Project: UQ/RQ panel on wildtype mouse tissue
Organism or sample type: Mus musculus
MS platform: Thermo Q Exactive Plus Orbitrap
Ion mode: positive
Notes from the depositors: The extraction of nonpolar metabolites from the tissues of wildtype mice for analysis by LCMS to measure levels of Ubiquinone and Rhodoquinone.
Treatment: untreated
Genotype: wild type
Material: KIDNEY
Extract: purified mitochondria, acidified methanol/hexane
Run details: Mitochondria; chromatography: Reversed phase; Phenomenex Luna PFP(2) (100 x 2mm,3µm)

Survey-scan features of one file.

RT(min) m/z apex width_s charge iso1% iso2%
0.48 620.435 4.2e4 5 - - -
0.48 613.341 9.7e4 2 - - -
0.48 657.369 6.7e4 1 - - -
0.48 907.508 5.4e4 1 - - -
0.48 851.559 4.4e4 2 - - -
0.48 654.557 4.1e4 6 - - -
0.49 860.523 7.2e4 2 - - -
0.49 883.520 5.8e4 7 1 70 -
0.49 623.505 5.3e4 2 - - -
0.49 932.527 4.6e4 3 - - -
0.49 891.600 3.8e4 2 - - -
0.49 655.566 5.1e4 5 1 40 -
0.49 926.522 7.7e4 2 - - -
0.49 861.547 6.9e4 3 1 60 -
0.49 957.523 5.5e4 2 1 51 -
0.49 623.493 4.0e4 1 - - -
0.50 863.561 7.4e4 4 - - -
0.50 603.205 1.8e5 1 1 22 -
0.51 781.251 1.0e5 1 - - -
0.51 752.234 6.6e4 2 - - -
0.51 958.388 1.4e5 1 1 44 28
0.51 790.614 1.2e5 1 - - -
0.51 873.706 4.0e4 1 - - -
0.51 996.670 1.4e5 2 1 52 -
0.51 742.269 1.3e5 1 2 50 -
0.51 737.012 8.8e4 1 - - -
0.51 698.316 5.4e4 1 1 37 -
0.51 625.210 4.1e4 1 - - -
0.51 607.239 1.3e5 1 2 59 -
0.51 608.237 1.2e5 1 2 40 -
0.51 726.288 1.1e5 1 2 76 -
0.51 845.343 1.1e5 1 2 71 -
0.51 856.339 9.3e4 1 2 69 -
0.51 618.238 7.7e4 1 2 59 -
0.51 834.344 7.6e4 1 - - -
0.51 737.068 7.0e4 1 - - -
0.51 974.965 4.8e4 1 - - -
0.51 975.805 4.7e4 1 - - -
0.51 981.368 4.7e4 1 - - -
0.51 794.601 4.6e4 1 1 55 -
0.52 964.391 1.8e5 1 2 81 -
0.52 853.327 1.8e5 1 2 77 -
0.52 767.225 1.7e5 1 1 64 -
0.52 972.379 1.1e5 1 2 83 -
0.52 737.560 9.2e4 1 - - -
0.52 847.335 6.4e4 1 - - -
0.52 764.222 4.6e4 1 - - -
0.52 702.428 3.8e4 3 - - -
0.52 864.322 3.8e4 1 - - -
0.52 737.784 1.8e5 1 1 50 -
0.52 737.506 5.8e4 1 - - -
0.52 802.696 5.1e4 4 - - -
0.52 860.616 7.3e4 2 - - -
0.52 760.874 4.2e4 3 - - -
0.52 757.247 6.9e4 2 - - -
0.52 794.587 5.0e4 2 1 51 -
0.52 762.267 4.5e4 1 - - -
0.52 825.139 3.9e4 1 - - -
0.53 827.182 7.5e4 1 1 48 63
0.53 823.144 6.8e4 2 - - -
0.53 795.204 5.6e4 1 - - -
0.53 770.562 5.5e4 1 - - -
0.53 859.119 5.4e4 1 - - -
0.53 748.279 4.7e4 1 - - -
0.53 761.290 1.4e5 1 - - -
0.53 813.200 5.8e4 1 - - -
0.53 781.250 1.9e5 1 - - -
0.53 856.586 1.2e5 1 1 52 -
0.53 782.265 6.2e4 1 1 63 -
0.53 849.161 4.7e4 1 1 29 63
0.53 850.555 4.4e4 2 - - -
0.53 623.500 3.8e4 2 - - -
0.54 797.214 1.3e5 1 1 32 26
0.54 603.205 9.7e4 1 1 31 11
0.54 803.231 6.7e4 1 1 34 -
0.54 860.527 4.0e4 2 - - -
0.55 861.522 3.9e4 3 - - -
0.58 790.545 6.0e4 1 - - -
0.60 931.523 7.0e4 8 1 50 -
0.61 685.436 5.1e4 9 - - -
0.61 943.492 4.8e4 91 - - -
0.61 858.515 6.6e4 4 - - -
0.63 667.281 6.5e4 2 - - -
0.63 858.506 6.0e4 6 - - -
0.63 794.585 3.8e4 3 - - -
0.64 643.285 1.2e5 2 1 32 -
0.64 603.293 1.7e5 2 1 34 -
0.64 839.540 6.9e4 3 - - -
0.64 659.250 4.2e4 2 - - -
0.64 796.587 9.3e4 8 - - -
0.64 627.315 8.5e4 2 1 32 14
0.65 809.605 1.3e5 5 - - -
0.65 791.552 6.0e4 9 - - -
0.65 747.583 5.3e4 5 1 47 -
0.66 861.538 5.0e4 6 - - -
0.66 809.585 9.7e4 2 - - -
0.66 623.318 9.7e4 3 1 30 -
0.66 766.537 4.4e4 8 - - -
0.66 616.464 1.5e5 2 - - -
0.66 617.456 4.4e4 2 - - -
